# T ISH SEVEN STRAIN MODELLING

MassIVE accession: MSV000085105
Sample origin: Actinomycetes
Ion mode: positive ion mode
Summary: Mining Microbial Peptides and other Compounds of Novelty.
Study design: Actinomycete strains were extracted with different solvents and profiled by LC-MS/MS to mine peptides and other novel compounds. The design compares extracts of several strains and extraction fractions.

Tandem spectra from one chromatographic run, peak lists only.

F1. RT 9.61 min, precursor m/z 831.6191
peak,mass,RA
1,831.615,1000
2,828.644,27
3,765.639,37
4,664.598,32
5,561.519,32
6,555.478,32
7,518.115,33
8,488.489,28
9,460.993,37
10,397.387,48
11,396.390,56
12,395.381,42
13,383.147,28
14,369.124,27
15,367.257,50
16,367.214,32
17,361.018,33
18,327.209,35
19,325.273,35
20,323.260,29
21,313.281,32
22,295.208,48
23,271.117,33
24,267.148,39
25,267.043,34
26,262.228,46
27,251.238,54
28,239.156,27
29,230.198,27
30,219.207,44
31,211.064,52
32,207.207,27
33,204.076,35
34,183.059,30
35,181.112,59
36,178.072,49

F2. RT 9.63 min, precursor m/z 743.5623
peak,mass,RA
1,743.561,1000
2,741.616,8
3,643.524,7
4,611.549,6
5,429.294,7
6,397.399,30
7,396.390,33
8,395.394,11
9,376.194,9
10,365.141,7
11,345.105,8
12,311.297,6
13,310.266,6
14,309.272,6
15,309.246,6
16,303.022,6
17,293.200,5
18,283.260,9
19,277.218,7
20,267.275,6
21,262.255,7
22,258.019,6
23,221.140,6
24,210.088,7
25,195.096,7
26,195.001,5
27,188.079,6
28,172.037,7
29,132.103,8
30,111.115,5
31,106.078,6

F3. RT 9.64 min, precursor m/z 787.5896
peak,mass,RA
1,787.584,1000
2,785.647,35
3,731.536,33
4,634.955,48
5,531.556,35
6,477.135,35
7,466.296,41
8,465.013,38
9,438.441,43
10,408.342,32
11,396.385,93
12,395.383,51
13,312.297,80
14,311.293,350
15,310.291,33
16,310.266,63
17,309.284,107
18,305.252,33
19,283.181,39
20,281.252,33
21,252.127,40
22,247.233,32
23,211.097,88
24,195.008,44
25,194.077,33
26,191.897,44
27,188.905,48
28,188.075,37
29,186.879,45
30,175.157,50
31,174.114,36
32,174.036,77
33,152.047,48
34,135.108,45
35,133.102,61
36,117.092,48

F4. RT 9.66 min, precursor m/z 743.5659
peak,mass,RA
1,743.561,1000
2,741.638,36
3,741.531,44
4,741.475,90
5,741.431,50
6,740.383,44
7,729.272,46
8,710.464,40
9,695.436,42
10,678.620,38
11,673.355,36
12,672.576,37
13,662.577,37
14,565.528,43
15,551.499,58
16,439.395,57
17,397.410,43
18,375.206,35
19,365.022,44
20,311.295,59
21,309.280,128
22,284.268,41
23,283.264,399
24,281.251,54
25,259.149,49
26,230.201,63
27,228.095,67
28,208.962,62
29,203.026,49
30,195.009,42
31,188.071,38
32,177.113,44
33,175.082,40
34,164.916,36
35,146.067,63

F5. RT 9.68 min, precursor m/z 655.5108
peak,mass,RA
1,655.512,1000
2,652.413,10
3,575.592,10
4,505.480,15
5,375.056,18
6,367.333,16
7,337.212,17
8,312.301,17
9,311.295,12
10,310.307,13
11,307.109,17
12,296.120,13
13,292.945,12
14,291.279,11
15,287.148,16
16,283.261,23
17,265.256,13
18,265.100,12
19,245.225,12
20,244.033,13
21,232.986,16
22,230.194,13
23,210.151,12
24,200.174,13
25,199.109,11
26,193.132,12
27,186.887,14

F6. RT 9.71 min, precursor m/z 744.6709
peak,mass,RA
1,741.563,47
2,741.471,71
3,699.627,60
4,687.433,56
5,612.221,60
6,589.453,61
7,574.161,61
8,556.486,59
9,500.393,54
10,489.364,49
11,390.062,62
12,379.361,52
13,369.258,115
14,345.105,50
15,320.152,59
16,312.293,200
17,311.297,644
18,310.283,129
19,309.278,130
20,309.140,61
21,296.101,64
22,284.266,275
23,283.265,1000
24,279.044,62
25,272.139,61
26,263.243,49
27,238.983,67
28,235.201,49
29,213.108,65
30,195.101,59
31,181.090,51
32,175.111,72
33,173.125,106
34,154.079,52
35,133.099,82
36,125.128,54

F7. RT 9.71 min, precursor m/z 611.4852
peak,mass,RA
1,611.485,1000
2,609.476,45
3,593.522,58
4,479.442,38
5,434.449,52
6,424.972,46
7,416.156,46
8,403.212,49
9,327.331,93
10,313.274,100
11,311.294,47
12,310.301,43
13,299.305,37
14,282.841,56
15,282.281,99
16,281.266,47
17,239.243,45
18,225.044,37
19,207.206,42
20,207.095,46
21,97.101,85
22,95.085,43

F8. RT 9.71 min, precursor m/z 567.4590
peak,mass,RA
1,567.457,1000
2,565.445,127
3,565.397,44
4,565.310,39
5,564.603,33
6,401.250,41
7,396.316,36
8,369.280,41
9,312.317,39
10,311.373,33
11,311.294,42
12,310.305,68
13,283.276,92
14,283.254,31
15,282.282,41
16,266.251,35
17,233.049,32
18,213.061,39
19,180.095,34
20,179.095,51

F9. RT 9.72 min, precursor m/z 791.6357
peak,mass,RA
1,791.637,1000
2,789.604,21
3,774.688,18
4,773.463,18
5,732.657,15
6,721.621,20
7,674.298,17
8,662.566,16
9,657.511,18
10,644.498,15
11,625.299,16
12,609.925,18
13,559.284,20
14,452.377,20
15,448.947,18
16,439.286,17
17,434.080,17
18,356.054,17
19,355.235,15
20,311.293,23
21,309.272,34
22,243.176,17
23,243.038,24
24,228.197,19
25,201.081,30
26,198.143,21
27,164.918,25
28,162.071,18
29,152.056,51
30,105.068,20

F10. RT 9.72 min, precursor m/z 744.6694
peak,mass,RA
1,742.661,30
2,597.222,51
3,574.457,31
4,478.237,34
5,461.197,32
6,416.334,38
7,399.208,35
8,397.341,62
9,337.173,36
10,317.223,30
11,312.299,30
12,311.296,501
13,309.277,124
14,303.227,45
15,299.117,41
16,285.282,30
17,284.269,83
18,283.264,1000
19,271.077,30
20,243.112,54
21,225.223,36
22,214.117,41
23,177.118,54
24,129.050,48
25,109.102,72
26,104.010,59

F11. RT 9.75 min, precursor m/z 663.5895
peak,mass,RA
1,663.589,1000
2,661.571,182
3,660.531,89
4,627.489,48
5,622.028,138
6,563.500,72
7,549.529,48
8,535.278,40
9,454.786,48
10,406.312,41
11,385.273,47
12,339.247,39
13,333.103,56
14,332.941,43
15,309.271,61
16,307.159,66
17,299.800,43
18,283.268,81
19,271.145,49
20,259.148,40
21,224.217,55
22,191.175,124
23,185.152,53
24,183.119,54
25,176.065,57
26,137.134,44
27,118.081,68
28,111.118,65

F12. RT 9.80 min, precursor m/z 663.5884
peak,mass,RA
1,663.593,1000
2,661.570,187
3,661.528,124
4,660.555,36
5,622.040,35
6,608.290,42
7,495.261,44
8,473.137,39
9,381.112,47
10,377.345,40
11,355.319,36
12,345.167,44
13,269.104,50
14,215.035,50
15,199.070,41
16,165.053,37
17,155.141,46

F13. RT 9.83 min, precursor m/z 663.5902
peak,mass,RA
1,663.586,1000
2,661.577,406
3,661.474,46
4,628.448,39
5,622.015,59
6,596.473,58
7,581.474,42
8,547.434,39
9,539.997,39
10,365.963,56
11,323.266,61
12,311.311,82
13,284.272,51
14,265.169,44
15,231.211,70
16,203.179,83
17,200.955,41
18,199.082,44
19,189.166,91
20,109.101,69
21,101.042,64

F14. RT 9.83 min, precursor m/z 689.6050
peak,mass,RA
1,689.602,1000
2,687.549,84
3,687.497,46
4,686.949,69
5,633.503,55
6,623.485,41
7,620.397,43
8,589.450,54
9,581.285,43
10,548.515,44
11,488.377,43
12,388.927,48
13,383.225,47
14,367.937,63
15,330.842,46
16,312.290,48
17,311.290,47
18,311.256,58
19,286.053,40
20,284.260,53
21,282.283,51
22,239.231,56
23,195.118,43
24,190.899,45
25,176.147,63
26,161.070,63
27,146.941,47
28,132.076,41
29,121.103,64

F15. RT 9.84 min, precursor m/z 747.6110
peak,mass,RA
1,747.609,1000
2,632.546,5
3,559.563,6
4,520.346,6
5,465.363,6
6,462.089,6
7,434.355,6
8,406.191,7
9,332.257,6
10,312.303,8
11,311.299,36
12,310.280,15
13,309.280,44
14,284.262,9
15,283.262,30
16,283.123,5
17,282.247,7
18,273.086,5
19,247.099,8
20,241.075,6
21,239.053,7
22,237.113,7
23,227.203,7
24,196.106,6
25,189.120,5
26,176.992,9
27,151.101,6
28,143.088,6
29,109.098,6

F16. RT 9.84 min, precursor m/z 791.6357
peak,mass,RA
1,791.637,1000
2,723.475,35
3,721.590,91
4,626.107,45
5,614.606,33
6,589.082,38
7,538.302,48
8,453.374,36
9,447.787,51
10,434.939,55
11,365.147,38
12,359.291,34
13,309.271,39
14,298.279,39
15,292.188,36
16,287.055,45
17,283.266,36
18,265.202,56
19,230.065,35
20,219.205,46
21,215.106,38
22,211.054,60
23,191.893,70
24,183.098,52
25,177.166,48
26,151.028,37
27,137.040,44

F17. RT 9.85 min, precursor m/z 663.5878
peak,mass,RA
1,663.590,1000
2,661.570,156
3,661.503,53
4,661.358,27
5,622.016,46
6,599.526,27
7,527.396,41
8,499.248,27
9,485.185,39
10,435.282,27
11,409.409,38
12,343.219,31
13,330.843,35
14,329.316,30
15,311.301,33
16,300.128,48
17,271.241,36
18,269.229,30
19,241.091,35
20,216.916,32
21,211.191,44
22,211.098,39
23,201.159,32
24,193.125,44
25,191.178,37
26,190.103,34
27,162.078,30
28,158.966,30
29,136.063,32
30,119.081,32
31,109.105,37

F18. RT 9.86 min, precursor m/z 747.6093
peak,mass,RA
1,747.611,1000
2,666.934,5
3,665.473,5
4,493.344,6
5,372.382,6
6,312.288,10
7,311.285,18
8,309.280,18
9,283.260,18
10,142.937,7
11,132.106,6

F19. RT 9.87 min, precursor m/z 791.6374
peak,mass,RA
1,791.635,1000
2,789.619,51
3,789.463,36
4,767.024,40
5,653.463,45
6,545.229,38
7,519.466,41
8,344.177,44
9,311.292,40
10,283.271,56
11,257.251,44
12,238.988,58
13,227.020,39
14,195.138,58
15,194.128,40
16,190.905,55
17,165.125,69
18,152.054,36
19,132.098,55
20,131.078,43
21,129.088,45

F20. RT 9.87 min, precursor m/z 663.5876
peak,mass,RA
1,663.591,1000
2,661.565,176
3,661.538,135
4,660.569,81
5,643.717,63
6,632.478,45
7,631.573,48
8,623.016,61
9,597.299,43
10,571.271,69
11,557.517,61
12,551.331,68
13,535.425,66
14,490.399,51
15,446.358,45
16,383.149,61
17,311.268,54
18,291.119,49
19,237.183,88
20,237.111,70
21,223.117,50
22,218.199,56
23,206.888,49
24,202.083,63
25,189.156,54
26,187.145,46
27,186.121,87
28,177.165,60
29,161.134,56
30,120.003,67

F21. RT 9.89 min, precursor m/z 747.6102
peak,mass,RA
1,747.609,1000
2,745.518,8
3,745.486,7
4,717.359,5
5,689.012,6
6,664.046,6
7,603.498,7
8,413.205,5
9,337.225,6
10,312.297,6
11,311.290,12
12,310.276,13
13,309.280,23
14,283.265,10
15,281.138,5
16,184.890,7
17,131.056,5

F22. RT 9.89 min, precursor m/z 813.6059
peak,mass,RA
1,813.602,1000
2,810.536,47
3,809.645,47
4,750.615,37
5,677.389,38
6,649.480,40
7,636.599,59
8,588.457,39
9,577.532,49
10,577.176,38
11,558.367,42
12,462.949,37
13,363.169,43
14,345.241,52
15,309.278,114
16,302.826,51
17,284.266,99
18,280.264,40
19,269.116,48
20,262.266,78
21,228.215,41
22,227.203,106
23,184.885,38
24,172.078,59

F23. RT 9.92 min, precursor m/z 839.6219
peak,mass,RA
1,839.623,1000
2,836.651,31
3,835.645,27
4,806.626,25
5,659.361,18
6,589.469,23
7,578.340,18
8,403.093,34
9,375.191,21
10,370.971,21
11,336.929,23
12,329.155,31
13,324.268,19
14,319.185,22
15,310.282,40
16,309.282,59
17,303.231,26
18,283.257,34
19,228.203,117
20,227.194,58
21,142.941,18
22,135.111,24
23,133.082,21

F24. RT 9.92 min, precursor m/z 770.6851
peak,mass,RA
1,770.682,195
2,768.639,199
3,661.571,179
4,647.571,264
5,549.905,228
6,545.307,268
7,519.238,195
8,397.267,244
9,341.318,248
10,333.202,215
11,319.000,199
12,311.303,581
13,310.278,923
14,309.275,1000
15,295.254,232
16,285.267,236
17,283.254,415
18,276.283,228
19,275.123,183
20,194.999,195
21,138.029,215
22,135.105,187
23,115.083,260

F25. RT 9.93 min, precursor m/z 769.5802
peak,mass,RA
1,769.579,1000
2,766.617,39
3,765.617,21
4,656.443,13
5,648.511,17
6,647.546,14
7,631.107,15
8,587.498,19
9,514.328,21
10,443.169,16
11,424.351,14
12,394.025,17
13,391.076,14
14,369.106,14
15,363.211,14
16,334.094,15
17,323.915,18
18,312.120,15
19,311.295,41
20,310.282,13
21,309.277,85
22,299.272,14
23,283.267,15
24,258.023,17
25,256.235,13
26,243.059,20
27,228.201,43
28,227.202,44
29,219.058,15
30,203.024,13
31,202.069,16
32,191.009,15
33,189.170,17
34,189.055,17
35,139.074,18
36,133.083,16

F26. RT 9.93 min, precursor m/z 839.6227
peak,mass,RA
1,839.627,1000
2,835.718,40
3,799.030,32
4,633.503,38
5,561.419,29
6,428.282,36
7,419.303,30
8,416.739,30
9,403.311,29
10,356.224,35
11,339.164,29
12,333.176,29
13,321.238,33
14,310.289,108
15,309.273,31
16,303.233,48
17,285.217,33
18,283.261,31
19,233.990,33
20,228.233,34
21,228.206,66
22,227.198,115
23,213.059,44
24,210.036,29
25,207.022,30
26,204.991,35
27,183.122,35
28,158.960,38

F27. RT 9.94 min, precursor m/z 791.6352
peak,mass,RA
1,791.638,1000
2,789.596,62
3,789.434,49
4,788.579,51
5,736.281,71
6,721.611,55
7,677.391,53
8,658.514,62
9,622.020,48
10,540.956,52
11,515.007,55
12,422.004,47
13,407.160,52
14,353.298,64
15,311.117,77
16,309.276,161
17,286.983,87
18,285.165,53
19,277.123,46
20,272.125,80
21,252.135,60
22,243.946,64
23,238.078,54
24,228.196,53
25,227.199,121
26,227.130,61
27,226.048,62
28,217.973,64
29,213.009,61
30,211.090,63
31,193.079,88
32,186.995,51
33,176.072,61
34,166.103,56
35,166.069,48
36,151.114,71

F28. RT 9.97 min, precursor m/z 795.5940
peak,mass,RA
1,795.597,1000
2,793.666,51
3,792.646,88
4,791.629,44
5,738.649,14
6,661.527,12
7,643.614,13
8,537.509,13
9,534.075,16
10,489.046,13
11,424.360,19
12,409.387,17
13,393.233,27
14,379.033,15
15,356.097,14
16,335.270,14
17,313.207,15
18,310.273,22
19,309.282,36
20,303.245,13
21,301.067,13
22,284.264,15
23,283.264,33
24,251.100,17
25,228.211,13
26,227.200,48
27,226.959,14
28,217.046,14
29,213.088,15
30,190.895,16
31,161.129,18
32,102.127,14

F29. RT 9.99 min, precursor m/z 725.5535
peak,mass,RA
1,725.551,1000
2,723.581,31
3,723.522,16
4,723.281,16
5,722.605,82
6,722.561,24
7,721.588,34
8,685.446,23
9,530.985,20
10,489.294,18
11,437.339,20
12,334.969,18
13,310.278,17
14,309.277,28
15,305.234,22
16,288.179,18
17,286.270,20
18,283.254,20
19,282.270,15
20,278.105,18
21,264.273,25
22,261.189,18
23,256.232,22
24,241.974,19
25,212.040,23
26,164.918,18
27,163.112,16
28,117.089,17

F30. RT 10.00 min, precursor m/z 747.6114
peak,mass,RA
1,747.605,1000
2,745.597,21
3,745.515,32
4,744.549,16
5,663.624,20
6,609.431,16
7,599.330,15
8,581.360,18
9,518.976,15
10,484.405,24
11,438.981,20
12,366.227,16
13,352.957,25
14,352.902,15
15,342.960,26
16,311.282,22
17,310.279,32
18,309.277,83
19,283.269,66
20,282.247,21
21,281.248,16
22,255.929,18
23,253.024,22
24,247.245,15
25,227.199,31
26,189.073,16
27,188.064,33
28,187.174,21
29,185.092,22
30,181.130,20
31,167.080,17
32,145.101,25
33,123.120,15
34,120.931,18
35,115.083,16
36,111.075,21

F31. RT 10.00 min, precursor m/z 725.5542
peak,mass,RA
1,725.553,1000
2,723.588,111
3,723.528,38
4,723.486,57
5,722.605,91
6,721.605,78
7,616.974,34
8,603.527,32
9,603.498,30
10,503.467,44
11,457.191,45
12,427.432,32
13,426.434,28
14,387.978,32
15,328.186,32
16,311.293,34
17,309.268,49
18,297.278,33
19,283.951,36
20,255.229,28
21,227.201,53
22,219.140,45
23,216.923,45
24,179.126,33
25,158.913,35
26,147.087,39
27,138.898,29
28,133.092,32
29,119.083,62

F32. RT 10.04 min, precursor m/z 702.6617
peak,mass,RA
1,700.544,58
2,623.444,80
3,444.238,74
4,396.166,68
5,372.816,82
6,367.107,78
7,365.357,65
8,312.291,105
9,311.295,81
10,310.289,100
11,309.273,162
12,287.172,62
13,284.266,240
14,283.266,1000
15,277.215,84
16,258.029,78
17,256.908,65
18,251.173,70
19,228.871,66
20,227.125,70
21,226.952,70
22,201.159,74
23,195.126,78
24,176.070,69
25,144.077,92
26,119.077,70
27,109.098,101

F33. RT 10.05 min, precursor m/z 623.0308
peak,mass,RA
1,623.023,730
2,621.510,117
3,558.022,191
4,540.994,149
5,540.006,1000
6,478.984,71
7,477.993,262
8,475.979,83
9,457.981,55
10,455.992,216
11,433.990,55
12,416.963,60
13,415.970,185
14,413.980,294
15,395.962,99
16,393.971,191
17,373.971,67
18,371.964,70
19,332.939,79
20,331.956,277
21,311.001,76
22,292.920,120
23,290.934,56
24,289.941,140
25,288.931,62
26,274.928,70
27,269.935,97
28,268.985,64
29,252.267,67
30,248.974,54
31,247.919,53
32,243.943,64
33,227.985,55
34,204.974,64
35,185.946,55
36,180.974,68

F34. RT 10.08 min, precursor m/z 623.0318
peak,mass,RA
1,623.034,887
2,621.493,80
3,621.345,75
4,602.024,75
5,558.023,265
6,541.013,121
7,540.002,1000
8,477.988,449
9,475.987,194
10,457.987,81
11,455.990,239
12,450.006,54
13,416.943,53
14,415.970,152
15,413.979,228
16,395.967,100
17,393.971,310
18,391.975,70
19,373.967,75
20,353.960,114
21,352.953,65
22,352.019,72
23,351.959,131
24,349.966,71
25,333.964,80
26,331.949,225
27,329.958,78
28,311.942,102
29,309.980,52
30,292.918,59
31,282.272,62
32,274.934,69
33,204.976,91
34,168.000,83
35,167.020,79
36,140.077,68

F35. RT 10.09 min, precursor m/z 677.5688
peak,mass,RA
1,677.567,1000
2,283.262,26

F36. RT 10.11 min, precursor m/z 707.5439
peak,mass,RA
1,707.544,444
2,705.599,1000
3,704.586,56
4,608.394,25
5,607.392,23
6,551.320,26
7,495.259,24

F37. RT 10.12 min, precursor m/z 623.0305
peak,mass,RA
1,623.031,1000
2,621.426,72
3,558.020,340
4,541.005,84
5,540.004,927
6,539.376,54
7,518.000,54
8,477.990,429
9,475.999,369
10,457.977,66
11,455.992,195
12,415.966,84
13,413.973,210
14,395.971,72
15,393.969,277
16,373.959,86
17,371.972,141
18,354.940,80
19,353.966,63
20,351.958,65
21,350.949,64
22,334.925,54
23,333.949,220
24,331.953,86
25,329.961,86
26,311.941,68
27,291.938,81
28,290.925,65
29,289.941,91
30,285.955,56
31,267.939,70
32,245.937,95
33,227.990,82
34,201.965,69
35,168.003,60
36,125.991,61

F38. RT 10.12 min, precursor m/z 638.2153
peak,mass,RA
1,635.521,151
2,635.364,97
3,594.977,92
4,445.109,103
5,397.171,97
6,373.341,140
7,355.340,191
8,354.340,1000
9,336.334,107
10,311.306,191
11,310.311,458
12,309.293,120
13,227.142,101
14,217.070,107
15,213.128,99
16,183.091,107
17,121.103,185
18,110.096,140

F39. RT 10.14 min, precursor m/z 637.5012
peak,mass,RA
1,637.500,1000
2,635.519,36
3,598.530,22
4,593.532,19
5,469.333,20
6,443.009,19
7,365.024,19
8,357.249,20
9,356.336,28
10,355.336,44
11,354.336,142
12,341.299,18
13,328.334,22
14,327.365,18
15,327.342,18
16,315.226,27
17,313.318,18
18,312.297,22
19,311.299,54
20,310.313,54
21,299.124,24
22,293.310,21
23,283.266,25
24,267.057,21
25,237.141,24
26,227.138,18
27,176.095,25
28,165.166,29
29,162.050,28
30,133.082,27

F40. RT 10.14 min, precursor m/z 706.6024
peak,mass,RA
1,706.607,1000
2,704.588,353
3,703.582,572
4,703.501,58
5,700.959,35
6,640.504,33
7,637.405,47
8,608.395,67
9,607.387,38
10,588.524,35
11,552.337,90
12,551.329,61
13,495.264,80
14,432.967,31
15,422.898,43
16,410.194,34
17,389.326,44
18,371.242,32
19,366.107,37
20,316.285,34
21,314.993,37
22,310.279,32
23,284.270,33
24,273.104,40
25,267.127,32
26,265.980,36
27,256.181,44
28,247.101,44
29,231.059,46
30,227.192,53
31,214.001,46
32,183.190,49
33,167.080,31
34,162.044,37
35,157.096,35
36,140.998,35
